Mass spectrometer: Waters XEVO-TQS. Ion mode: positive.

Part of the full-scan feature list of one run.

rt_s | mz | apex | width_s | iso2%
496 | 409.461 | 3.3e7 | 171 | -
496 | 535.949 | 3.0e7 | 161 | -
497 | 694.628 | 2.9e7 | 40 | -
497 | 408.693 | 2.8e7 | 14 | -
497 | 535.757 | 2.6e7 | 18 | -
499 | 715.622 | 2.9e7 | 16 | -
501 | 686.435 | 2.9e7 | 53 | -
504 | 715.686 | 3.0e7 | 90 | -
505 | 536.077 | 2.9e7 | 61 | -
505 | 515.850 | 2.7e7 | 16 | -
506 | 832.690 | 2.8e7 | 18 | -
507 | 832.818 | 3.0e7 | 70 | -
507 | 459.775 | 2.8e7 | 14 | -
507 | 612.313 | 2.8e7 | 13 | -
508 | 609.433 | 3.2e7 | 15 | -
508 | 832.562 | 2.9e7 | 41 | -
508 | 831.602 | 2.7e7 | 48 | -
511 | 692.323 | 3.1e7 | 40 | -
514 | 694.628 | 2.8e7 | 25 | -
516 | 536.141 | 2.6e7 | 9 | -
517 | 833.010 | 3.2e7 | 89 | -
517 | 832.754 | 3.1e7 | 23 | -
517 | 715.942 | 2.7e7 | 7 | -
517 | 515.850 | 2.7e7 | 24 | -
521 | 609.433 | 2.8e7 | 11 | -
522 | 715.878 | 3.2e7 | 139 | -
524 | 536.013 | 3.0e7 | 228 | -
524 | 694.692 | 2.9e7 | 17 | -
524 | 832.562 | 2.8e7 | 61 | -
524 | 686.435 | 2.7e7 | 54 | -
524 | 694.756 | 2.7e7 | 21 | -
525 | 240.202 | 3.0e7 | 47 | -
525 | 408.693 | 2.7e7 | 9 | -
531 | 715.622 | 3.0e7 | 19 | -
531 | 716.006 | 2.7e7 | 7 | -
531 | 716.070 | 2.6e7 | 9 | -
532 | 240.138 | 3.0e7 | 24 | -
532 | 240.266 | 2.9e7 | 48 | -
532 | 240.074 | 2.9e7 | 34 | -
532 | 240.010 | 2.7e7 | 17 | -
533 | 832.370 | 2.5e7 | 16 | -
539 | 832.498 | 2.6e7 | 15 | -
544 | 240.394 | 2.7e7 | 22 | -
545 | 832.626 | 2.8e7 | 14 | -
545 | 833.010 | 2.7e7 | 10 | -
546 | 515.850 | 2.8e7 | 9 | -
552 | 716.006 | 3.0e7 | 21 | -
553 | 334.692 | 3.3e7 | 58 | -
556 | 712.550 | 2.9e7 | 9 | -
557 | 536.141 | 2.8e7 | 48 | -
557 | 760.299 | 2.8e7 | 7 | -
559 | 694.628 | 3.2e7 | 56 | -
560 | 832.434 | 2.8e7 | 9 | -
560 | 694.692 | 2.7e7 | 29 | -
560 | 240.010 | 2.7e7 | 16 | -
561 | 240.394 | 3.0e7 | 10 | -
561 | 240.202 | 2.9e7 | 35 | -
562 | 459.775 | 2.6e7 | 21 | -
567 | 832.626 | 2.6e7 | 11 | -
568 | 240.330 | 3.1e7 | 33 | -
571 | 832.754 | 3.0e7 | 43 | -
573 | 240.138 | 2.9e7 | 49 | -
573 | 737.257 | 2.7e7 | 16 | -
576 | 536.077 | 2.8e7 | 49 | -
576 | 833.138 | 2.6e7 | 16 | -
577 | 535.757 | 2.5e7 | 11 | -
578 | 686.435 | 2.7e7 | 7 | -
580 | 832.626 | 2.7e7 | 7 | -
581 | 832.434 | 2.7e7 | 10 | -
585 | 831.602 | 2.8e7 | 8 | -
593 | 832.626 | 2.9e7 | 7 | -
